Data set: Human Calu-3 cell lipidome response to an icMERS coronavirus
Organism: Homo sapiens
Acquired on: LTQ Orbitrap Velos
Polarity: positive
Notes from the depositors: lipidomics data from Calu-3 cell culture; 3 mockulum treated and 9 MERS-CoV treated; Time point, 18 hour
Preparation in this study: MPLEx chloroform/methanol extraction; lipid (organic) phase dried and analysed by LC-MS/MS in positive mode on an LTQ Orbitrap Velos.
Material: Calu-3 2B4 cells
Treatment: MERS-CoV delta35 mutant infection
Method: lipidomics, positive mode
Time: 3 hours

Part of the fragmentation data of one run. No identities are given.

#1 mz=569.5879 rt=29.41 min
111.8969 (I=36) / 120.0091 (I=43) / 128.9538 (I=71) / 153.0048 (I=35) / 187.8657 (I=42) / 200.1599 (I=39) / 226.9140 (I=46) / 284.2942 (I=554) / 285.2978 (I=1000) / 286.3009 (I=532) / 364.2044 (I=38) / 369.9872 (I=42) / 416.6913 (I=46) / 454.9101 (I=43) / 483.2401 (I=41) / 497.1500 (I=38)

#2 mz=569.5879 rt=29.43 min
284.2635 (I=463) / 285.2689 (I=1000) / 286.2731 (I=559) / 551.3677 (I=23) / 552.4712 (I=44)

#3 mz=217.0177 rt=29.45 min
110.9902 (I=95) / 129.9821 (I=55) / 135.1036 (I=61) / 147.0281 (I=20) / 155.0664 (I=580) / 155.9778 (I=53) / 157.0891 (I=608) / 158.0366 (I=52) / 173.0174 (I=475) / 175.1979 (I=37) / 180.9664 (I=30) / 189.2212 (I=41) / 199.0535 (I=1000) / 200.1681 (I=38)

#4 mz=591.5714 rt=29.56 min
306.3195 (I=485) / 307.2840 (I=980) / 308.3793 (I=596) / 428.3216 (I=219) / 429.2695 (I=217) / 463.4425 (I=170) / 470.4442 (I=435) / 506.6049 (I=333) / 507.5149 (I=207) / 531.5210 (I=322) / 532.7741 (I=217) / 547.3662 (I=196) / 573.4540 (I=882) / 574.3947 (I=1000) / 575.4961 (I=228) / 580.8099 (I=227) / 583.1951 (I=291) / 584.9798 (I=211)

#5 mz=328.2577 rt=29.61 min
174.9496 (I=111) / 177.1296 (I=91) / 211.1948 (I=112) / 217.0244 (I=138) / 239.1492 (I=128) / 242.9716 (I=98) / 251.0498 (I=626) / 253.0631 (I=605) / 255.1472 (I=141) / 270.1603 (I=115) / 273.2018 (I=113) / 283.2176 (I=155) / 286.1093 (I=107) / 298.2763 (I=161) / 300.3121 (I=264) / 309.3852 (I=127) / 310.3412 (I=1000) / 311.3067 (I=859)

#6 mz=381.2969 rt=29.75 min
95.1106 (I=35) / 125.0605 (I=43) / 135.1068 (I=39) / 150.9964 (I=60) / 177.1935 (I=55) / 191.1027 (I=57) / 195.2085 (I=52) / 237.1418 (I=53) / 283.3158 (I=58) / 297.2998 (I=42) / 309.3590 (I=33) / 315.3236 (I=86) / 321.3703 (I=52) / 325.0889 (I=33) / 338.9951 (I=109) / 345.3093 (I=99) / 363.3502 (I=1000) / 364.3439 (I=187)

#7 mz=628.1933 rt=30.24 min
223.1062 (I=635) / 224.9736 (I=69) / 241.0868 (I=100) / 341.2986 (I=360) / 355.0806 (I=103) / 371.0497 (I=1000) / 389.1490 (I=75) / 445.1494 (I=283) / 447.1032 (I=63) / 543.2233 (I=130) / 544.1321 (I=140) / 552.7256 (I=83) / 570.2299 (I=101) / 592.4396 (I=179) / 593.2429 (I=461) / 609.6135 (I=277) / 610.6391 (I=383) / 611.3824 (I=308)

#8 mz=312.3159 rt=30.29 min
185.1221 (I=20) / 199.2451 (I=22) / 200.1562 (I=22) / 228.2747 (I=26) / 275.2440 (I=48) / 277.2564 (I=393) / 294.2703 (I=94) / 295.2656 (I=1000) / 296.2531 (I=26) / 312.3156 (I=434)

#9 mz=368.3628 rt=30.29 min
106.0860 (I=121) / 110.0871 (I=52) / 124.8882 (I=42) / 128.9532 (I=190) / 143.1554 (I=51) / 162.0282 (I=71) / 164.9193 (I=69) / 206.9773 (I=122) / 258.0566 (I=57) / 262.3006 (I=52) / 268.1361 (I=51) / 323.3283 (I=70) / 327.0757 (I=130) / 328.2605 (I=60) / 340.3570 (I=1000)

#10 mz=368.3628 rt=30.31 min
106.1126 (I=69) / 253.3080 (I=39) / 281.0139 (I=43) / 286.9330 (I=77) / 295.2421 (I=70) / 296.2953 (I=74) / 303.2235 (I=77) / 305.2820 (I=63) / 310.3804 (I=76) / 311.2272 (I=88) / 313.3203 (I=46) / 326.3775 (I=71) / 327.1331 (I=105) / 333.2983 (I=45) / 337.2242 (I=37) / 340.4117 (I=1000) / 350.3140 (I=604) / 351.3148 (I=328)

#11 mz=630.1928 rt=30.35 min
223.0457 (I=562) / 224.0020 (I=208) / 224.9842 (I=200) / 333.3625 (I=189) / 341.2986 (I=184) / 371.2000 (I=716) / 373.1354 (I=939) / 446.3079 (I=511) / 447.1917 (I=453) / 457.6557 (I=209) / 525.5142 (I=254) / 536.3605 (I=272) / 545.1817 (I=494) / 572.3975 (I=183) / 595.1630 (I=599) / 611.5706 (I=459) / 612.5064 (I=1000) / 613.5635 (I=467)

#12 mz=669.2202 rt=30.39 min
251.0904 (I=275) / 295.2736 (I=598) / 311.1498 (I=245) / 340.0267 (I=326) / 360.1461 (I=277) / 445.9741 (I=263) / 523.4388 (I=235) / 557.5839 (I=256) / 571.4155 (I=212) / 584.1296 (I=905) / 591.4060 (I=211) / 607.6166 (I=247) / 608.4719 (I=263) / 609.3605 (I=318) / 610.8033 (I=501) / 616.7023 (I=216) / 632.6743 (I=289) / 651.2990 (I=1000)

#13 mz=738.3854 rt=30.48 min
472.5709 (I=39) / 503.4688 (I=42) / 548.4150 (I=379) / 549.4911 (I=42) / 585.4135 (I=38) / 592.6322 (I=91) / 595.2365 (I=38) / 640.7097 (I=109) / 653.3307 (I=62) / 654.2277 (I=48) / 660.6209 (I=35) / 661.6672 (I=71) / 681.4393 (I=75) / 694.5413 (I=60) / 695.5121 (I=1000) / 696.3777 (I=51) / 720.6930 (I=98) / 721.5875 (I=102)

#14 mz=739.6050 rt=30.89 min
385.3544 (I=223) / 429.3896 (I=283) / 463.2922 (I=233) / 485.3098 (I=194) / 551.7907 (I=251) / 555.6482 (I=280) / 556.7609 (I=458) / 557.8185 (I=190) / 599.8026 (I=542) / 626.3748 (I=450) / 655.5319 (I=316) / 659.2607 (I=299) / 681.6744 (I=972) / 682.5552 (I=216) / 710.6913 (I=378) / 722.6259 (I=1000) / 723.6155 (I=945) / 732.1148 (I=223)

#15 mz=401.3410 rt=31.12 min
175.0925 (I=32) / 201.1390 (I=38) / 203.1195 (I=27) / 225.1776 (I=26) / 239.1613 (I=36) / 253.1932 (I=55) / 257.0931 (I=107) / 271.2332 (I=44) / 273.2921 (I=28) / 283.3235 (I=30) / 312.9169 (I=26) / 341.2605 (I=44) / 355.3794 (I=59) / 365.2985 (I=382) / 366.3628 (I=49) / 383.3479 (I=1000) / 384.3565 (I=162) / 401.3434 (I=644)

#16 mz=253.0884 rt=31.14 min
59.0872 (I=102) / 109.1345 (I=124) / 123.8374 (I=40) / 137.0665 (I=38) / 169.1065 (I=114) / 178.1734 (I=72) / 193.0350 (I=456) / 195.0507 (I=339) / 196.1360 (I=135) / 197.2044 (I=69) / 207.2529 (I=98) / 209.0890 (I=44) / 211.0129 (I=443) / 217.1916 (I=118) / 219.1976 (I=44) / 225.2098 (I=56) / 235.2054 (I=1000) / 236.2490 (I=130)

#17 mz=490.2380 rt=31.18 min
95.0851 (I=21) / 142.9374 (I=42) / 164.9200 (I=45) / 169.0257 (I=80) / 184.8896 (I=45) / 184.9862 (I=94) / 206.9767 (I=94) / 207.9747 (I=38) / 208.9829 (I=44) / 223.9779 (I=90) / 224.9786 (I=1000) / 263.2331 (I=22) / 329.2394 (I=28) / 352.9806 (I=23) / 379.1939 (I=27) / 450.8927 (I=23) / 487.2068 (I=101) / 490.2344 (I=28)

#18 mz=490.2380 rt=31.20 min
164.8035 (I=110) / 168.9798 (I=241) / 184.9604 (I=172) / 206.8943 (I=647) / 329.2460 (I=117) / 378.2922 (I=97) / 389.4518 (I=127) / 403.3628 (I=120) / 431.3621 (I=460) / 432.2784 (I=95) / 433.2804 (I=133) / 435.3226 (I=459) / 449.0152 (I=108) / 455.2734 (I=98) / 460.5325 (I=113) / 473.3806 (I=1000) / 474.3249 (I=324) / 483.3511 (I=141)

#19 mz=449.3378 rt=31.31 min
290.1299 (I=75) / 291.0987 (I=57) / 293.3513 (I=50) / 317.2737 (I=55) / 335.2618 (I=74) / 337.1935 (I=169) / 375.3372 (I=52) / 389.3273 (I=218) / 390.3291 (I=95) / 391.3570 (I=101) / 393.2059 (I=163) / 403.4087 (I=71) / 405.3701 (I=56) / 407.4378 (I=83) / 408.2606 (I=142) / 431.3375 (I=1000) / 432.2593 (I=280) / 440.7542 (I=50)

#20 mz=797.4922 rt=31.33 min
414.3984 (I=124) / 491.2504 (I=959) / 492.2238 (I=107) / 513.2690 (I=1000) / 615.0842 (I=153) / 656.4599 (I=91) / 671.8011 (I=107) / 674.5595 (I=85) / 695.3337 (I=84) / 696.3967 (I=170) / 713.4511 (I=131) / 721.6871 (I=86) / 736.7272 (I=89) / 737.6558 (I=559) / 738.6855 (I=381) / 739.7482 (I=90) / 743.5585 (I=87) / 779.5880 (I=565)

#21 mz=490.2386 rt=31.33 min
111.0852 (I=35) / 148.1844 (I=39) / 184.8886 (I=109) / 184.9778 (I=81) / 222.9762 (I=157) / 223.9778 (I=723) / 224.9785 (I=1000) / 301.8431 (I=35) / 322.1274 (I=63) / 377.1880 (I=167) / 378.1902 (I=444) / 434.2522 (I=86) / 466.7576 (I=35) / 471.2200 (I=38) / 486.2094 (I=63) / 487.2043 (I=96) / 488.2226 (I=149) / 490.2371 (I=252)

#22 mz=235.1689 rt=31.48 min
97.0230 (I=55) / 109.1141 (I=88) / 119.1341 (I=53) / 123.0857 (I=43) / 137.0282 (I=65) / 161.0940 (I=89) / 163.1305 (I=99) / 175.1271 (I=541) / 177.1129 (I=213) / 178.1377 (I=115) / 179.1158 (I=462) / 180.1318 (I=72) / 189.2084 (I=96) / 193.0043 (I=916) / 194.1786 (I=60) / 207.2323 (I=160) / 217.1363 (I=1000) / 218.1884 (I=296)

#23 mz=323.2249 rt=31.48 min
102.1353 (I=8) / 123.1162 (I=9) / 139.9756 (I=7) / 157.9704 (I=6) / 172.1151 (I=8) / 191.1770 (I=9) / 222.9777 (I=9) / 262.0224 (I=8) / 264.9856 (I=16) / 277.1270 (I=6) / 323.2248 (I=1000)

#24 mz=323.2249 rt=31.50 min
125.1405 (I=68) / 165.2067 (I=62) / 209.0571 (I=69) / 211.1670 (I=94) / 221.2496 (I=54) / 235.1417 (I=59) / 239.2179 (I=78) / 253.2668 (I=43) / 261.2276 (I=59) / 263.2347 (I=113) / 264.1152 (I=56) / 265.0963 (I=132) / 267.3058 (I=42) / 277.3130 (I=88) / 281.2549 (I=65) / 305.2348 (I=1000) / 306.2579 (I=335) / 307.3416 (I=77)

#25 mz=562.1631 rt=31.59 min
361.2946 (I=674) / 362.4381 (I=278) / 421.4574 (I=239) / 477.3814 (I=53) / 499.6061 (I=54) / 502.7493 (I=68) / 503.4787 (I=64) / 504.3906 (I=106) / 516.4266 (I=153) / 517.4279 (I=569) / 518.4393 (I=72) / 519.4625 (I=53) / 525.8864 (I=71) / 527.7932 (I=58) / 543.4495 (I=186) / 544.4892 (I=1000) / 545.5656 (I=169) / 548.5151 (I=45)

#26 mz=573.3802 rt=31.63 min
177.2129 (I=169) / 266.9391 (I=263) / 379.3137 (I=172) / 441.3860 (I=172) / 452.5074 (I=183) / 480.0071 (I=209) / 500.5496 (I=160) / 511.3494 (I=210) / 513.3632 (I=457) / 514.6118 (I=202) / 515.4407 (I=225) / 528.7029 (I=215) / 531.3562 (I=176) / 538.5623 (I=290) / 545.3272 (I=191) / 555.5205 (I=1000) / 556.4724 (I=737) / 557.4807 (I=183)

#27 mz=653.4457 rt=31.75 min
184.9377 (I=57) / 347.3156 (I=70) / 365.0928 (I=126) / 365.9589 (I=52) / 368.0169 (I=87) / 369.2228 (I=338) / 370.2794 (I=123) / 381.7752 (I=53) / 441.3216 (I=52) / 481.3340 (I=89) / 535.5117 (I=67) / 593.6395 (I=196) / 595.4487 (I=178) / 597.4072 (I=106) / 617.5042 (I=82) / 635.4611 (I=257) / 636.4659 (I=298) / 653.4491 (I=1000)

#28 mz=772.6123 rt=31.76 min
124.9997 (I=49) / 133.0858 (I=222) / 164.9202 (I=151) / 177.1113 (I=55) / 184.0731 (I=1000) / 253.3051 (I=38) / 271.1254 (I=33) / 311.0125 (I=31) / 329.2414 (I=48) / 402.2703 (I=39) / 463.4174 (I=42) / 465.1685 (I=48) / 469.3303 (I=37) / 488.2566 (I=46) / 618.4598 (I=42)

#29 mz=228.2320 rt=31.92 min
64.9219 (I=52) / 87.9964 (I=61) / 109.0150 (I=86) / 116.0770 (I=61) / 127.9593 (I=354) / 128.9977 (I=57) / 151.9447 (I=62) / 155.0883 (I=69) / 164.0435 (I=78) / 164.9602 (I=86) / 168.0992 (I=134) / 175.1850 (I=90) / 182.2270 (I=83) / 193.2119 (I=280) / 199.1689 (I=54) / 210.1861 (I=1000) / 211.1843 (I=622) / 211.8859 (I=129)

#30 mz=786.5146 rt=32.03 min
183.9955 (I=1000) / 187.1822 (I=86) / 433.4415 (I=520) / 435.3691 (I=85) / 558.1417 (I=100) / 571.1061 (I=99) / 600.6316 (I=110) / 601.6197 (I=369) / 682.7873 (I=119) / 687.3482 (I=87) / 695.0127 (I=84) / 701.5895 (I=364) / 706.8224 (I=135) / 727.6290 (I=150) / 728.5505 (I=175) / 743.4861 (I=269) / 768.5865 (I=295) / 769.4742 (I=262)

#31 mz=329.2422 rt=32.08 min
98.9838 (I=363) / 103.0298 (I=27) / 128.9535 (I=85) / 176.9905 (I=50) / 226.8853 (I=65) / 326.1370 (I=35) / 329.2421 (I=1000)

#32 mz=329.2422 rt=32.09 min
176.9865 (I=53) / 182.9855 (I=55) / 203.0850 (I=96) / 207.2124 (I=59) / 209.0201 (I=62) / 217.1031 (I=70) / 226.9868 (I=83) / 240.2463 (I=80) / 251.0122 (I=615) / 253.0273 (I=1000) / 255.1580 (I=224) / 268.2461 (I=68) / 269.1708 (I=192) / 271.1088 (I=105) / 273.2779 (I=156) / 293.2192 (I=61) / 311.2718 (I=845) / 312.2760 (I=95)

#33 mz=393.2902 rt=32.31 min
123.1547 (I=25) / 128.9532 (I=47) / 149.0230 (I=993) / 150.0264 (I=1000) / 151.0278 (I=447) / 167.0337 (I=58) / 168.0371 (I=72) / 169.0374 (I=42) / 219.1737 (I=54) / 286.1711 (I=27) / 292.8907 (I=27) / 349.6536 (I=28) / 351.3592 (I=41) / 356.2489 (I=30)

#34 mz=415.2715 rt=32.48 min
99.9182 (I=8) / 125.8823 (I=7) / 128.9536 (I=13) / 171.0049 (I=33) / 172.0087 (I=20) / 189.0155 (I=37) / 190.0188 (I=25) / 191.0196 (I=17) / 255.8042 (I=7) / 301.1400 (I=95) / 302.1438 (I=245) / 303.1459 (I=141) / 355.0217 (I=8) / 355.0495 (I=8) / 415.2712 (I=1000)

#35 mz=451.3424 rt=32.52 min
154.9369 (I=59) / 306.7245 (I=58) / 333.1626 (I=139) / 353.1281 (I=52) / 366.1793 (I=55) / 367.2851 (I=139) / 368.9475 (I=71) / 371.3438 (I=52) / 388.2899 (I=57) / 391.3260 (I=64) / 393.2069 (I=66) / 395.2043 (I=52) / 405.2901 (I=123) / 406.9506 (I=70) / 408.3902 (I=73) / 430.2408 (I=62) / 433.3495 (I=1000) / 434.3579 (I=285)

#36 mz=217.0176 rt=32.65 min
83.0379 (I=33) / 89.0790 (I=45) / 105.0520 (I=56) / 111.1519 (I=90) / 119.0911 (I=38) / 129.0958 (I=77) / 155.0811 (I=765) / 157.0275 (I=555) / 158.0173 (I=87) / 159.1130 (I=46) / 169.1826 (I=34) / 173.1011 (I=1000) / 173.8776 (I=85) / 175.0300 (I=89) / 189.2333 (I=33) / 194.7655 (I=57) / 199.0523 (I=859) / 200.0226 (I=126)

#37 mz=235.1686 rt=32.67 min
123.1258 (I=80) / 128.9473 (I=64) / 147.0118 (I=89) / 149.0754 (I=79) / 157.0683 (I=82) / 164.9834 (I=50) / 175.1016 (I=116) / 177.0725 (I=143) / 179.1223 (I=417) / 180.1579 (I=85) / 189.1373 (I=264) / 193.0718 (I=341) / 194.1643 (I=44) / 199.1790 (I=52) / 206.9699 (I=63) / 217.2024 (I=892) / 218.1367 (I=47) / 235.1714 (I=1000)

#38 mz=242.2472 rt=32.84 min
84.9637 (I=54) / 126.9971 (I=82) / 137.0928 (I=122) / 147.1313 (I=46) / 150.0615 (I=115) / 158.9679 (I=69) / 163.0705 (I=114) / 179.2308 (I=60) / 180.1959 (I=57) / 183.2028 (I=403) / 184.1506 (I=149) / 185.1966 (I=105) / 197.1601 (I=123) / 200.1253 (I=144) / 200.9003 (I=161) / 212.0834 (I=60) / 224.1973 (I=544) / 225.1683 (I=1000)

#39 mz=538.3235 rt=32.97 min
167.9090 (I=162) / 281.0359 (I=23) / 282.1142 (I=21) / 283.0684 (I=26) / 477.3414 (I=1000) / 478.4079 (I=168) / 479.4995 (I=39) / 480.4874 (I=21) / 493.4636 (I=20) / 503.8686 (I=33) / 505.2059 (I=91) / 520.3497 (I=169) / 521.2069 (I=286)

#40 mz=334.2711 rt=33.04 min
118.9178 (I=55) / 128.9532 (I=118) / 164.9195 (I=81) / 178.2063 (I=53) / 201.0047 (I=57) / 213.8286 (I=52) / 225.9924 (I=48) / 256.9033 (I=58) / 265.8271 (I=53) / 298.7762 (I=57) / 321.1684 (I=52) / 334.2720 (I=1000)

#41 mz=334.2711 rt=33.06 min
122.0809 (I=101) / 123.0732 (I=132) / 126.0361 (I=173) / 139.0228 (I=133) / 139.8152 (I=132) / 152.0105 (I=236) / 169.1732 (I=101) / 206.1068 (I=124) / 208.1923 (I=164) / 249.9813 (I=141) / 274.2715 (I=144) / 275.0749 (I=405) / 277.1374 (I=260) / 290.2779 (I=115) / 306.1604 (I=257) / 316.2815 (I=911) / 317.3098 (I=1000) / 325.2757 (I=206)

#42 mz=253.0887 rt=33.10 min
97.0045 (I=48) / 123.1640 (I=71) / 128.9279 (I=47) / 137.0752 (I=49) / 151.0336 (I=184) / 169.0931 (I=99) / 175.1478 (I=96) / 177.0275 (I=130) / 179.1495 (I=97) / 181.0724 (I=43) / 193.0051 (I=360) / 194.9971 (I=286) / 197.2504 (I=70) / 207.1997 (I=56) / 210.9846 (I=705) / 225.1262 (I=124) / 235.1605 (I=1000) / 236.2116 (I=105)

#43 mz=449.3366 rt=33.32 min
123.0662 (I=59) / 185.1028 (I=47) / 238.0374 (I=48) / 254.2387 (I=52) / 309.3141 (I=87) / 337.2826 (I=83) / 361.3772 (I=57) / 363.9073 (I=57) / 365.2031 (I=106) / 375.3407 (I=127) / 388.8817 (I=78) / 405.4805 (I=110) / 408.3154 (I=49) / 421.4669 (I=56) / 431.3633 (I=969) / 432.2985 (I=187) / 433.1787 (I=57) / 449.3423 (I=1000)

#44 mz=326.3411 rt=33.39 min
132.9779 (I=36) / 137.1161 (I=41) / 175.1025 (I=110) / 177.1555 (I=38) / 205.1477 (I=41) / 228.2582 (I=52) / 238.1536 (I=32) / 242.2489 (I=35) / 249.2257 (I=60) / 251.0654 (I=537) / 256.3163 (I=79) / 266.0917 (I=65) / 267.2104 (I=1000) / 269.1701 (I=32) / 282.1898 (I=112) / 290.3613 (I=62) / 308.1700 (I=536) / 309.2965 (I=287)

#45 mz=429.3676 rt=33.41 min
174.0802 (I=433) / 208.9462 (I=71) / 297.2661 (I=1000) / 311.3698 (I=191) / 318.2829 (I=55) / 318.9411 (I=414) / 341.0782 (I=659) / 341.9925 (I=251) / 358.9316 (I=101) / 360.1971 (I=44) / 363.3934 (I=52) / 371.0992 (I=112) / 385.1503 (I=92) / 386.2346 (I=56) / 402.1359 (I=56) / 411.3304 (I=205) / 412.4449 (I=178) / 421.7775 (I=51)

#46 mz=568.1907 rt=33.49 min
163.0473 (I=24) / 355.2244 (I=23) / 369.3090 (I=21) / 371.0908 (I=409) / 483.0698 (I=64) / 507.4821 (I=81) / 508.3200 (I=36) / 510.8434 (I=23) / 519.1198 (I=1000) / 523.6901 (I=53) / 533.3343 (I=30) / 546.1119 (I=21) / 549.6686 (I=40) / 550.4681 (I=120) / 551.4478 (I=46) / 562.8287 (I=28)

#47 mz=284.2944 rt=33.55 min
123.0606 (I=13) / 184.0710 (I=15) / 185.1249 (I=12) / 196.0367 (I=11) / 199.1348 (I=15) / 214.2672 (I=12) / 226.0950 (I=12) / 227.1537 (I=10) / 239.1934 (I=16) / 242.1019 (I=31) / 243.0929 (I=34) / 247.2168 (I=14) / 249.2944 (I=49) / 250.3044 (I=25) / 266.2307 (I=141) / 267.2093 (I=252) / 268.0654 (I=25) / 284.2967 (I=1000)

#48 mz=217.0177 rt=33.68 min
95.0318 (I=22) / 111.0600 (I=127) / 129.0600 (I=59) / 154.9747 (I=916) / 157.1223 (I=657) / 158.0282 (I=110) / 161.1718 (I=65) / 173.0730 (I=1000) / 175.1979 (I=127) / 176.0240 (I=37) / 189.0662 (I=62) / 199.1188 (I=772) / 200.1051 (I=72)

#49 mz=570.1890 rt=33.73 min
215.1383 (I=65) / 311.3812 (I=115) / 371.1741 (I=113) / 373.1953 (I=232) / 430.2657 (I=53) / 485.1237 (I=80) / 495.5266 (I=52) / 505.3466 (I=47) / 507.6642 (I=107) / 509.5954 (I=160) / 510.8375 (I=55) / 512.3607 (I=157) / 520.2255 (I=87) / 521.2125 (I=1000) / 527.5126 (I=61) / 552.1611 (I=323) / 553.4045 (I=556) / 562.2277 (I=287)

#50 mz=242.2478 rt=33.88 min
102.0752 (I=238) / 124.1387 (I=175) / 140.0692 (I=121) / 156.9510 (I=104) / 169.1407 (I=146) / 179.0116 (I=299) / 181.0634 (I=93) / 183.1639 (I=131) / 184.0123 (I=225) / 186.1588 (I=180) / 187.2375 (I=163) / 200.0614 (I=345) / 201.0992 (I=370) / 206.1106 (I=245) / 207.0561 (I=221) / 214.1582 (I=160) / 224.2094 (I=1000) / 225.1277 (I=997)

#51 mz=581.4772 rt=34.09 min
185.1008 (I=82) / 263.2542 (I=40) / 372.3953 (I=40) / 469.5039 (I=1000) / 470.5201 (I=239) / 495.9037 (I=159) / 497.3373 (I=57) / 507.5793 (I=41) / 518.9788 (I=57) / 521.4712 (I=93) / 522.7714 (I=60) / 523.5502 (I=88) / 525.1183 (I=306) / 526.1984 (I=170) / 545.6061 (I=42) / 549.7521 (I=40) / 563.5334 (I=283) / 564.3935 (I=231)

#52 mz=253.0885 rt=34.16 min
109.1004 (I=68) / 113.0575 (I=44) / 120.9278 (I=58) / 123.0595 (I=72) / 133.0783 (I=56) / 137.1547 (I=81) / 165.1145 (I=48) / 169.0083 (I=114) / 175.1461 (I=119) / 177.0737 (I=50) / 193.0773 (I=445) / 195.0915 (I=318) / 197.2234 (I=188) / 207.1938 (I=124) / 211.0340 (I=733) / 211.8777 (I=64) / 235.1621 (I=1000) / 236.1316 (I=138)

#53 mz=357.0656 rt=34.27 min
128.9523 (I=52) / 148.9197 (I=25) / 213.8909 (I=23) / 262.0674 (I=28) / 266.9964 (I=63) / 268.0012 (I=45) / 268.9951 (I=257) / 270.9818 (I=30) / 285.0091 (I=121) / 286.0097 (I=79) / 287.0062 (I=577) / 316.8567 (I=67) / 328.3550 (I=36) / 338.3403 (I=61) / 339.3486 (I=27) / 341.0364 (I=41) / 357.0666 (I=1000)

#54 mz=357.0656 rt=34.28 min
161.0575 (I=119) / 177.1739 (I=81) / 231.1989 (I=105) / 254.1857 (I=67) / 267.0169 (I=253) / 268.0970 (I=254) / 269.0424 (I=1000) / 269.9919 (I=127) / 274.9989 (I=149) / 281.1375 (I=107) / 283.2140 (I=233) / 285.1748 (I=227) / 287.2058 (I=220) / 297.3459 (I=152) / 311.3450 (I=116) / 339.2946 (I=681) / 341.0260 (I=85) / 347.8438 (I=122)

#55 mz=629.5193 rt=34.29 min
128.9529 (I=65) / 140.1072 (I=49) / 183.9355 (I=34) / 249.2172 (I=35) / 301.9134 (I=40) / 363.2724 (I=228) / 388.2810 (I=61) / 431.3356 (I=992) / 461.3313 (I=75) / 475.3983 (I=615) / 476.4025 (I=69) / 487.3976 (I=130) / 500.4022 (I=81) / 517.3961 (I=643) / 543.4592 (I=234) / 557.4781 (I=59) / 615.1938 (I=35) / 629.5164 (I=1000)

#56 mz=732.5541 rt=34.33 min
183.9667 (I=1000) / 234.1697 (I=31) / 313.3720 (I=43) / 394.3456 (I=34) / 424.9263 (I=25) / 479.3259 (I=32) / 563.5751 (I=48) / 647.0436 (I=94) / 672.7770 (I=48) / 673.6987 (I=101) / 675.2358 (I=73) / 676.3605 (I=84) / 680.6244 (I=26) / 688.4016 (I=32) / 697.5912 (I=42) / 714.7880 (I=271) / 715.6625 (I=164) / 723.5009 (I=44)

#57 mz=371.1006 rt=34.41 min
111.0353 (I=24) / 128.9308 (I=100) / 147.0198 (I=109) / 195.0606 (I=25) / 241.1281 (I=131) / 259.2068 (I=317) / 311.3560 (I=24) / 328.9566 (I=157) / 352.6779 (I=53) / 353.3630 (I=133) / 355.0487 (I=1000) / 363.2083 (I=20)

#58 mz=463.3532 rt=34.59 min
309.3401 (I=47) / 323.2261 (I=47) / 343.2215 (I=91) / 375.3094 (I=50) / 379.1910 (I=90) / 381.2719 (I=74) / 389.3893 (I=53) / 401.3439 (I=74) / 403.2992 (I=102) / 418.7437 (I=54) / 420.1446 (I=77) / 421.2613 (I=74) / 422.2594 (I=47) / 427.8126 (I=50) / 445.4299 (I=638) / 446.2091 (I=543) / 447.4329 (I=83) / 463.3482 (I=1000)

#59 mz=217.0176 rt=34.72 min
115.1047 (I=79) / 119.0164 (I=34) / 129.0533 (I=123) / 129.9170 (I=72) / 133.1104 (I=55) / 135.0799 (I=24) / 147.0157 (I=93) / 155.0999 (I=839) / 157.0522 (I=793) / 161.0995 (I=142) / 171.1820 (I=22) / 173.0647 (I=1000) / 175.0525 (I=71) / 176.1254 (I=90) / 189.1059 (I=141) / 199.0462 (I=771) / 200.0023 (I=64) / 201.0115 (I=38)

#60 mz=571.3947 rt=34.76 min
453.1508 (I=132) / 484.7379 (I=107) / 486.0660 (I=241) / 487.0818 (I=128) / 489.2561 (I=94) / 497.3371 (I=168) / 509.3458 (I=173) / 511.3284 (I=159) / 512.4409 (I=96) / 513.4133 (I=382) / 515.3770 (I=93) / 517.5225 (I=92) / 528.3447 (I=93) / 535.5193 (I=136) / 553.4251 (I=409) / 554.4443 (I=452) / 562.2914 (I=112) / 563.2795 (I=1000)

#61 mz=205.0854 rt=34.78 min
72.0821 (I=79) / 107.8806 (I=85) / 121.0990 (I=326) / 124.1294 (I=147) / 145.1508 (I=94) / 146.0818 (I=282) / 146.9264 (I=318) / 148.1417 (I=107) / 149.1772 (I=43) / 161.2053 (I=403) / 162.0984 (I=292) / 163.0789 (I=1000) / 164.0013 (I=246) / 178.0684 (I=185) / 187.1353 (I=906) / 188.2252 (I=39) / 196.1579 (I=181) / 203.1901 (I=282)

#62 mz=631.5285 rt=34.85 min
364.2761 (I=12) / 431.3367 (I=34) / 432.3388 (I=95) / 433.3426 (I=73) / 462.3341 (I=12) / 463.3405 (I=14) / 475.3990 (I=16) / 476.4011 (I=70) / 477.4041 (I=45) / 488.4003 (I=11) / 489.4022 (I=12) / 517.3972 (I=25) / 518.3996 (I=161) / 519.4022 (I=219) / 544.4633 (I=25) / 545.4662 (I=49) / 616.5057 (I=15) / 631.5277 (I=1000)

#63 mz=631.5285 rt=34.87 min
365.3223 (I=44) / 431.3815 (I=45) / 432.3551 (I=147) / 433.3111 (I=117) / 462.3498 (I=34) / 463.3922 (I=27) / 476.3689 (I=35) / 477.4081 (I=39) / 488.4597 (I=46) / 489.4434 (I=66) / 517.4212 (I=71) / 518.4170 (I=575) / 519.3990 (I=1000) / 520.3771 (I=71) / 544.4851 (I=64) / 545.4543 (I=176) / 546.4792 (I=29) / 601.6033 (I=28)

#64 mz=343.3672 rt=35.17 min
137.1449 (I=161) / 172.0312 (I=139) / 189.2030 (I=165) / 213.1318 (I=167) / 223.1671 (I=223) / 226.1903 (I=225) / 240.2466 (I=230) / 245.1075 (I=152) / 255.2887 (I=187) / 261.1239 (I=195) / 269.1044 (I=122) / 283.0854 (I=956) / 284.1163 (I=157) / 285.9481 (I=199) / 287.3073 (I=167) / 312.3665 (I=241) / 325.2872 (I=1000) / 326.2299 (I=349)

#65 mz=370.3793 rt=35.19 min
95.0853 (I=90) / 106.0866 (I=46) / 109.1001 (I=39) / 116.1506 (I=30) / 116.9677 (I=236) / 126.8644 (I=29) / 128.9531 (I=122) / 177.8656 (I=36) / 195.0358 (I=1000) / 227.2575 (I=28) / 255.0096 (I=35) / 263.3169 (I=31) / 267.1765 (I=32) / 268.9497 (I=113) / 310.9948 (I=59) / 352.3573 (I=293) / 353.0393 (I=41) / 355.8743 (I=33)

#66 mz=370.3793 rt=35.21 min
122.9434 (I=28) / 124.0393 (I=38) / 161.1422 (I=25) / 195.0652 (I=36) / 253.0102 (I=33) / 283.0884 (I=28) / 286.0540 (I=27) / 309.3557 (I=42) / 310.3334 (I=58) / 314.3460 (I=26) / 325.3662 (I=27) / 328.2466 (I=39) / 329.0894 (I=151) / 334.3851 (I=77) / 335.3426 (I=78) / 352.3438 (I=753) / 353.3410 (I=170) / 355.0649 (I=1000)

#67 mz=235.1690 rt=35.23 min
97.0656 (I=120) / 123.1172 (I=182) / 130.8974 (I=91) / 135.0074 (I=175) / 151.1139 (I=167) / 159.1977 (I=64) / 161.1135 (I=140) / 163.0701 (I=122) / 165.1189 (I=73) / 175.0475 (I=207) / 177.1492 (I=175) / 179.0168 (I=585) / 190.9255 (I=104) / 193.0857 (I=1000) / 194.0554 (I=130) / 199.0960 (I=64) / 207.2021 (I=72) / 217.2125 (I=752)

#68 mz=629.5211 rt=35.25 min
363.2736 (I=18) / 364.2807 (I=7) / 388.2800 (I=8) / 431.3360 (I=195) / 461.3335 (I=25) / 475.3983 (I=78) / 487.3974 (I=26) / 500.4062 (I=9) / 517.3965 (I=367) / 543.4605 (I=81) / 555.4617 (I=7) / 557.4755 (I=10) / 614.4978 (I=18) / 629.5215 (I=1000)

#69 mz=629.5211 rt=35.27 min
364.2770 (I=34) / 431.3394 (I=208) / 461.3483 (I=49) / 475.4134 (I=48) / 476.4180 (I=21) / 487.4031 (I=65) / 517.4077 (I=1000) / 518.3798 (I=71) / 543.4742 (I=142) / 599.5609 (I=21)

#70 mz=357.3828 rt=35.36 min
247.1476 (I=119) / 259.1436 (I=101) / 265.1810 (I=91) / 266.7633 (I=111) / 269.0389 (I=440) / 273.3072 (I=168) / 283.2799 (I=291) / 287.0611 (I=214) / 297.2646 (I=145) / 299.2062 (I=105) / 302.3063 (I=126) / 312.3838 (I=271) / 315.1365 (I=148) / 321.3520 (I=101) / 327.0854 (I=118) / 339.3241 (I=947) / 340.3994 (I=1000) / 341.2533 (I=126)

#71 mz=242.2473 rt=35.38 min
123.0726 (I=104) / 124.0027 (I=91) / 143.0215 (I=67) / 144.1508 (I=102) / 164.8539 (I=66) / 168.0778 (I=63) / 180.0068 (I=93) / 182.0430 (I=310) / 183.1339 (I=347) / 184.0889 (I=109) / 185.2241 (I=135) / 186.1624 (I=83) / 196.1512 (I=188) / 197.1697 (I=105) / 206.0640 (I=186) / 207.0263 (I=304) / 224.1255 (I=1000) / 225.1367 (I=1000)

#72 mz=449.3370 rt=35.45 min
177.1868 (I=52) / 211.2024 (I=63) / 300.2271 (I=49) / 349.2383 (I=115) / 361.2247 (I=122) / 365.0540 (I=132) / 366.8498 (I=50) / 389.2354 (I=151) / 390.3695 (I=103) / 391.3175 (I=71) / 392.2427 (I=60) / 393.1097 (I=58) / 393.7126 (I=56) / 413.3536 (I=69) / 421.4570 (I=57) / 431.3099 (I=1000) / 432.3656 (I=290) / 433.1865 (I=114)

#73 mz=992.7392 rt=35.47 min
259.1395 (I=170) / 277.2266 (I=640) / 295.2659 (I=580) / 351.2112 (I=214) / 369.2518 (I=153) / 423.4374 (I=125) / 489.4158 (I=139) / 515.4196 (I=290) / 517.4591 (I=208) / 533.5199 (I=229) / 535.4827 (I=446) / 627.4944 (I=861) / 645.6025 (I=1000) / 663.5856 (I=372) / 811.5973 (I=161) / 903.7604 (I=118) / 921.8929 (I=121) / 975.7991 (I=213)

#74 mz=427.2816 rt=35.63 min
110.9646 (I=65) / 128.9808 (I=117) / 185.1123 (I=174) / 203.1931 (I=63) / 269.1540 (I=1000) / 287.3052 (I=276) / 297.2949 (I=83) / 301.3592 (I=42) / 313.2508 (I=47) / 315.1862 (I=327) / 339.2937 (I=44) / 353.4240 (I=74) / 367.3152 (I=61) / 368.1749 (I=36) / 369.2090 (I=71) / 381.3804 (I=36) / 409.4046 (I=414) / 410.4940 (I=102)
